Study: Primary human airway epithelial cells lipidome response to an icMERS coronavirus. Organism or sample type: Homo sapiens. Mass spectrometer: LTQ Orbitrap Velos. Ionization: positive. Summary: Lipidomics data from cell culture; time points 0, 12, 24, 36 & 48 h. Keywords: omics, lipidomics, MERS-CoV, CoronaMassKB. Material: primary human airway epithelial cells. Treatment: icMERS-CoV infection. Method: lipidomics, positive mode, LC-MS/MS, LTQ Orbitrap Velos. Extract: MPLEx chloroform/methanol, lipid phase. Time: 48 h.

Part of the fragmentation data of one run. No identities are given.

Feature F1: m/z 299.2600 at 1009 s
ProductMz|relative abundance
105.076|8
168.192|3
169.163|2
181.123|6
182.113|12
183.117|6
194.154|4
195.146|7
206.081|7
207.191|7
219.113|12
220.112|75
221.100|100
221.995|3
281.264|7
282.306|2

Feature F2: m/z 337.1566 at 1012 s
ProductMz|relative abundance
105.094|4
106.974|4
149.109|3
167.177|5
191.158|7
193.080|6
205.145|5
207.080|5
209.132|7
217.157|4
221.009|3
231.091|9
233.101|8
245.188|5
258.262|3
259.119|26
276.187|6
277.206|7
279.118|8
281.178|5
291.311|4
295.199|7
301.191|12
309.269|3
318.380|4
319.220|100
320.133|4
337.152|58

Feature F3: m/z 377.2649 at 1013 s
ProductMz|relative abundance
89.075|6
123.036|4
132.964|5
173.146|4
177.154|5
189.154|5
195.070|25
233.187|5
237.211|4
247.126|4
255.144|4
271.281|15
275.122|3
289.317|5
295.134|4
299.268|8
303.221|8
315.253|5
317.211|9
319.290|7
321.092|9
331.263|15
333.329|6
335.227|5
341.329|7
345.266|6
359.263|100
360.358|9

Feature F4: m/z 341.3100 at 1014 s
ProductMz|relative abundance
167.047|4
219.118|6
221.092|5
223.104|32
245.210|5
247.248|3
263.248|5
281.217|100
282.059|2
285.197|9
299.228|59
323.165|21

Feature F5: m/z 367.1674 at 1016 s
ProductMz|relative abundance
176.137|28
190.184|6
203.203|4
231.183|4
241.249|4
243.268|4
245.278|9
247.108|12
249.183|4
251.192|4
253.239|4
255.197|9
257.316|5
263.202|5
279.140|6
285.288|5
289.159|6
293.182|4
294.252|7
307.233|11
309.182|7
311.147|18
321.216|15
322.240|12
331.337|7
348.271|20
349.273|100
350.320|7

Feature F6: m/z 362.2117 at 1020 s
ProductMz|relative abundance
183.159|3
205.252|8
207.172|5
223.198|4
236.261|3
243.221|3
246.137|3
284.340|4
288.206|6
289.246|15
299.258|6
302.233|14
304.356|3
305.302|2
306.300|5
309.168|41
317.217|4
320.232|4
321.393|7
326.396|8
327.227|58
343.404|5
344.327|46
345.214|100
346.309|3

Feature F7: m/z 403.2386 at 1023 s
ProductMz|relative abundance
137.080|6
197.252|6
255.269|12
267.163|10
271.192|9
281.168|7
283.302|30
284.250|12
299.173|8
301.250|4
305.315|5
319.293|5
329.229|18
333.068|6
340.269|5
341.312|8
343.184|8
345.235|16
346.316|5
347.283|23
357.333|12
359.225|6
367.263|15
368.262|7
371.248|10
384.352|14
385.242|100
386.253|21

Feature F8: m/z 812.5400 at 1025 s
ProductMz|relative abundance
207.945|96
208.855|2
454.286|7
530.366|2
548.426|2
605.616|88
606.407|2
627.603|62
645.699|8
714.602|41
725.570|100
726.277|4
751.758|3
794.757|14
795.610|70

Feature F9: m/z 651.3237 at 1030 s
ProductMz|relative abundance
91.055|5
165.040|3
184.074|3
219.116|3
247.098|6
249.113|3
265.108|5
267.121|5
337.143|2
337.205|100
355.156|10
355.216|94
373.226|3

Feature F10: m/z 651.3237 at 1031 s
ProductMz|relative abundance
255.217|3
335.366|3
337.242|100
338.120|6
353.234|3
355.306|8
443.269|9
451.406|2
463.197|3
521.528|3
529.350|2
533.388|3
545.419|3
549.507|3
557.410|2
563.531|6
566.286|4
575.549|2
577.438|2
589.475|2
591.497|8
593.496|17
605.560|2
607.505|3
615.503|4
619.359|3
633.388|23
634.442|7

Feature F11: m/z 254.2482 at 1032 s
ProductMz|relative abundance
95.101|8
110.138|4
112.070|2
114.143|8
121.127|3
123.042|5
142.141|4
149.151|2
152.199|4
155.124|4
156.121|4
171.004|3
179.193|3
180.227|4
183.054|15
194.238|4
195.135|15
208.218|5
212.126|5
224.279|59
236.283|100
237.204|26

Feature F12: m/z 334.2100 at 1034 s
ProductMz|relative abundance
97.112|8
101.121|7
109.079|12
115.155|7
156.840|8
167.138|7
171.156|9
183.124|6
204.120|9
208.076|6
216.056|5
222.176|7
236.239|6
257.151|19
259.226|6
260.145|6
273.316|5
274.296|10
276.222|6
278.300|15
288.304|6
290.227|30
290.893|7
299.243|12
302.246|8
306.159|9
316.283|100
317.180|69

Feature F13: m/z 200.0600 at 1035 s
ProductMz|relative abundance
116.114|3
140.138|23
158.104|100
158.958|2
176.127|2
177.092|11
181.200|2
182.210|8

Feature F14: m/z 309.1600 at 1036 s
ProductMz|relative abundance
105.053|13
117.098|5
129.121|11
153.084|5
167.024|6
179.140|3
181.076|10
193.081|10
205.070|67
217.080|22
218.103|2
231.123|100
249.218|3
273.309|2
277.255|5
291.270|16
295.165|2

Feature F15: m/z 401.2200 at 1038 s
ProductMz|relative abundance
104.989|5
247.217|5
253.169|4
261.148|5
265.067|4
271.278|4
279.164|4
281.199|6
297.140|4
299.266|4
300.196|6
301.228|10
311.317|6
323.147|6
327.221|4
331.159|5
341.271|11
343.254|10
345.229|11
355.289|7
357.419|5
359.340|6
365.301|21
369.277|11
373.228|4
382.335|9
383.289|100
384.259|16

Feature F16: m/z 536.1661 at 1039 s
ProductMz|relative abundance
149.045|48
167.056|18
221.085|9
223.064|10
225.043|4
239.095|8
281.052|48
299.062|100
326.966|3
341.019|7
344.977|20
355.070|3
359.029|17
415.037|45
417.858|5
476.871|5
503.109|3

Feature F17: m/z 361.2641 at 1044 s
ProductMz|relative abundance
109.136|5
205.833|4
207.201|6
241.137|8
251.249|4
257.187|5
259.203|11
265.253|4
283.256|17
287.260|8
298.374|6
301.278|5
303.182|10
305.297|15
315.288|5
319.219|18
325.208|10
329.267|5
333.314|6
342.369|6
343.337|100
344.238|38
345.365|8

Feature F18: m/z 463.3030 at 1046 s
ProductMz|relative abundance
193.139|27
221.113|5
247.224|13
265.262|9
295.207|4
321.312|4
323.267|9
325.125|18
341.329|10
343.177|14
370.742|10
371.388|5
375.331|4
376.337|11
385.302|5
389.248|10
403.377|15
405.286|100
407.288|12
417.367|8
427.256|15
428.397|7
431.421|6
435.321|4
444.520|7
445.366|85
446.178|70
454.927|5

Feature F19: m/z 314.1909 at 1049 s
ProductMz|relative abundance
91.106|5
104.971|54
106.052|26
139.139|3
149.041|6
150.031|3
167.099|8
168.084|6
172.224|4
184.123|20
193.103|17
194.098|27
198.135|6
202.150|6
207.087|10
208.185|27
209.108|24
210.173|23
218.078|13
219.084|13
235.166|13
236.169|23
254.287|6
258.224|5
268.205|8
287.257|5
296.178|68
297.265|100

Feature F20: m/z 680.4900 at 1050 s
ProductMz|relative abundance
90.063|13
91.064|4
121.065|10
131.070|10
133.086|100
134.089|31
135.090|7
147.081|7
149.096|5
165.091|14
166.094|7
175.097|5
177.112|26
178.116|13
209.118|6
210.121|4
221.139|4
247.206|18
248.210|15
249.212|8
274.225|5
291.232|35
292.236|35
293.239|23
335.259|4
337.265|4
663.459|8
680.496|5

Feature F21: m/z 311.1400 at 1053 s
ProductMz|relative abundance
91.082|6
105.024|40
107.094|6
129.064|3
131.123|2
135.046|5
143.171|3
167.031|25
181.152|9
191.129|3
193.092|5
195.174|7
205.076|21
206.141|2
207.064|11
215.128|11
218.225|3
219.178|10
220.157|6
232.119|8
233.120|100
253.188|6
255.251|3
265.213|5
275.286|6
283.253|4
292.183|4
293.196|55

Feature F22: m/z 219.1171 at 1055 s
ProductMz|relative abundance
91.081|100
115.074|2
123.134|2
135.152|6
141.120|65
159.091|10
161.122|3
163.081|13
173.215|13
175.131|2
178.070|13
201.221|30

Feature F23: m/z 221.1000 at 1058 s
ProductMz|relative abundance
83.118|2
97.131|3
99.134|4
105.059|19
109.054|4
117.037|33
119.117|11
121.095|3
123.137|12
129.100|5
133.149|10
135.138|10
137.158|7
143.026|85
147.995|2
149.031|3
151.183|4
159.127|2
161.131|4
163.210|8
165.140|13
179.181|19
180.223|3
185.187|4
193.128|26
203.144|100

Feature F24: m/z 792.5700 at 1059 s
ProductMz|relative abundance
605.669|12
606.654|21
607.655|100
774.561|7
775.566|5

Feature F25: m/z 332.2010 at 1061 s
ProductMz|relative abundance
91.055|21
106.894|18
110.863|15
149.059|21
166.986|54
172.854|20
176.174|22
190.972|16
199.961|18
202.902|18
248.203|22
272.333|17
274.161|42
276.135|35
290.248|81
332.206|100

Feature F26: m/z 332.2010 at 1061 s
ProductMz|relative abundance
109.072|8
117.064|9
149.972|15
161.198|8
184.158|6
184.987|11
195.225|13
211.188|8
212.209|8
219.211|9
226.283|11
243.274|5
248.280|13
249.946|5
254.273|8
259.241|5
272.108|11
273.221|18
276.156|12
286.277|14
287.238|13
290.266|23
297.312|23
300.259|7
304.291|13
314.310|92
315.267|100
318.219|6

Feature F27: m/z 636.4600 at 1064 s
ProductMz|relative abundance
90.063|15
91.064|3
121.065|17
122.068|9
131.070|7
133.086|100
134.089|34
135.090|7
140.143|4
147.080|10
148.083|5
149.097|5
163.112|4
165.091|19
166.094|12
177.112|19
178.116|9
179.117|4
209.117|8
210.120|5
247.206|29
248.209|24
249.212|15
273.221|4
291.232|36
292.235|43
293.239|29
337.205|5

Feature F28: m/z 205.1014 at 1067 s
ProductMz|relative abundance
107.050|1
135.080|5
149.096|1
163.112|1
177.091|3
177.128|7
190.078|2
203.086|3
205.101|100

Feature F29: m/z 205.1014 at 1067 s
ProductMz|relative abundance
105.059|5
109.058|5
121.112|3
123.093|2
134.088|8
135.103|100
135.918|2
145.124|24
149.115|40
159.166|15
163.190|21
170.066|6
177.169|16
187.203|13
187.947|12
198.024|10
199.242|3
200.091|5
203.104|4

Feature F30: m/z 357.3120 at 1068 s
ProductMz|relative abundance
105.097|4
163.064|4
167.110|4
193.200|3
217.142|4
219.076|22
220.049|4
223.190|4
235.098|9
236.181|5
237.056|26
239.154|4
245.211|4
247.269|5
263.162|4
265.198|16
269.224|3
279.130|5
283.299|9
297.224|5
301.135|26
311.248|3
315.115|6
321.184|13
325.194|4
339.194|100
340.283|12
341.044|6

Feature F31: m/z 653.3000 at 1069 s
ProductMz|relative abundance
541.280|17
579.314|9
597.344|100
598.367|3
635.366|5

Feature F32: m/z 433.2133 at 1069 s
ProductMz|relative abundance
91.055|3
98.984|44
105.034|24
115.054|23
117.070|3
167.086|8
193.101|100
292.202|12
327.089|3
414.313|3

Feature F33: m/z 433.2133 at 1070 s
ProductMz|relative abundance
105.016|33
193.051|7
207.175|4
209.071|3
309.191|39
311.207|4
313.163|15
320.924|9
323.004|8
397.418|2
414.373|6
415.236|100
416.240|6
424.835|3

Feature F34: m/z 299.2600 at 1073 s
ProductMz|relative abundance
140.068|3
142.027|5
143.128|4
167.140|5
181.181|3
182.133|14
183.109|6
185.028|4
187.175|4
193.075|7
194.153|6
195.114|3
199.064|12
206.115|4
207.071|8
211.107|5
219.115|8
220.045|40
221.050|47
239.219|9
244.259|4
245.294|6
253.222|10
257.173|8
263.176|23
264.224|6
281.156|100
282.239|15

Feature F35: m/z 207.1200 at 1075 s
ProductMz|relative abundance
91.037|27
129.005|100
137.155|2
149.152|3
151.180|3
165.126|2
179.108|3
189.226|17

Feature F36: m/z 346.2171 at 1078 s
ProductMz|relative abundance
105.137|5
167.069|4
168.054|4
194.177|3
205.035|11
207.049|100
224.112|3
226.260|4
227.125|5
228.166|11
231.206|3
233.162|18
252.205|7
261.124|3
268.041|5
272.264|3
283.239|4
286.188|3
289.142|3
290.098|12
300.221|6
301.244|4
310.245|4
311.167|96
318.229|4
328.206|33
329.152|29
331.154|12

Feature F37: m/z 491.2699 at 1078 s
ProductMz|relative abundance
105.033|6
136.053|4
164.921|3
299.343|2
305.095|7
307.107|3
361.157|48
363.175|6
381.427|2
387.085|2
396.346|2
417.219|100
473.284|10
473.365|3

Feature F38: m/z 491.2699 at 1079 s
ProductMz|relative abundance
417.243|18
419.149|3
431.288|3
435.227|17
445.417|2
455.387|10
472.369|3
473.318|100
474.184|7

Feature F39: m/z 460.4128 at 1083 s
ProductMz|relative abundance
105.057|7
140.157|13
209.239|5
220.108|7
321.283|29
322.216|7
339.207|15
340.220|26
341.216|11
347.400|8
348.295|100
349.373|7
353.250|9
354.209|30
373.337|5
400.289|7
403.255|7
404.342|25
405.167|7
414.307|4
415.300|5
424.312|6
425.356|7
429.311|4
442.328|54
443.289|44
444.245|5
445.328|8

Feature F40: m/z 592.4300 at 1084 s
ProductMz|relative abundance
90.063|17
91.064|4
121.065|22
122.068|10
131.071|4
133.086|100
134.089|37
135.090|10
147.081|10
148.084|5
149.096|5
165.091|28
166.095|20
167.098|4
177.112|18
178.116|12
179.118|4
184.073|7
209.118|11
210.121|7
247.206|27
248.209|25
249.213|16
291.232|37
292.235|42
293.239|32
449.265|5
575.405|6

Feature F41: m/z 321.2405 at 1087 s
ProductMz|relative abundance
109.137|5
137.051|3
139.183|3
151.168|6
153.174|3
163.151|4
165.172|6
179.167|4
193.174|9
195.141|12
199.207|10
201.194|4
207.182|6
215.066|4
217.208|13
219.147|5
229.118|6
237.261|4
241.211|3
243.161|26
247.233|9
261.280|4
263.272|4
265.318|6
275.189|7
279.261|4
285.247|12
303.282|100

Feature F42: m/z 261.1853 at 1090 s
ProductMz|relative abundance
135.089|17
139.144|6
141.035|3
147.157|3
148.984|28
157.157|4
159.146|3
163.158|26
177.093|54
183.141|6
185.208|2
187.138|5
191.109|12
201.168|7
203.070|10
204.075|3
205.127|21
215.250|5
217.179|9
219.196|11
220.083|3
225.232|5
229.270|3
233.222|7
243.208|100
244.198|4

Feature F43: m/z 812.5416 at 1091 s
ProductMz|relative abundance
207.949|81
454.313|8
528.498|2
605.636|90
606.624|3
627.582|55
645.681|7
714.649|36
725.572|100
794.569|6
795.752|6

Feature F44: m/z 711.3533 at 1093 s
ProductMz|relative abundance
437.455|20
438.490|8
445.302|5
503.280|5
575.324|6
580.433|6
581.327|7
582.577|6
607.476|5
613.523|10
624.601|6
626.373|8
627.412|6
635.605|6
637.521|7
649.623|6
651.500|33
652.736|15
653.505|27
654.483|7
666.747|7
667.416|6
668.316|6
675.269|23
676.413|13
692.758|9
693.513|100
694.545|24

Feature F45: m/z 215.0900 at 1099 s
ProductMz|relative abundance
97.084|11
103.097|5
105.059|4
106.920|3
109.148|9
113.980|3
121.155|4
127.115|6
139.084|4
145.137|5
154.995|100
156.052|3
157.064|10
158.093|11
159.117|38
168.932|20
173.945|12
179.105|28
181.216|27
183.153|6
187.229|13
190.878|5
197.128|77
198.154|26

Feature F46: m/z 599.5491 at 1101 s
ProductMz|relative abundance
140.068|4
348.250|5
460.437|59
461.448|2
486.487|9
487.467|100
488.539|4

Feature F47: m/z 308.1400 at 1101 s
ProductMz|relative abundance
91.054|1
229.102|2
230.105|2
292.126|1
293.129|1
308.144|100

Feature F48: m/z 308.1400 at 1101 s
ProductMz|relative abundance
151.952|1
163.095|1
168.006|1
175.048|1
190.218|1
194.063|1
207.209|1
209.184|2
215.045|2
216.107|1
224.147|2
229.084|4
230.130|9
236.039|2
238.206|1
248.227|1
264.296|3
272.265|2
273.341|4
276.268|2
289.273|3
290.254|12
291.309|14
294.139|1
295.192|1
299.370|2
305.212|1
308.139|100

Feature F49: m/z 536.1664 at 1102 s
ProductMz|relative abundance
149.045|46
167.056|19
221.085|10
223.064|9
225.043|2
239.095|7
281.052|47
299.062|100
326.965|4
341.018|6
344.977|21
355.071|2
359.029|15
415.037|45
417.858|4
476.871|4
503.107|3

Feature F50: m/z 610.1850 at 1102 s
ProductMz|relative abundance
149.045|16
167.056|7
221.085|22
225.043|3
239.095|18
281.052|10
285.010|27
299.062|22
344.977|5
355.071|100
373.082|2
400.986|9
415.037|10
418.996|8
489.056|2

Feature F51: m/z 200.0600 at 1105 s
ProductMz|relative abundance
139.127|13
140.044|16
158.049|100
158.950|9
182.217|10
183.139|4
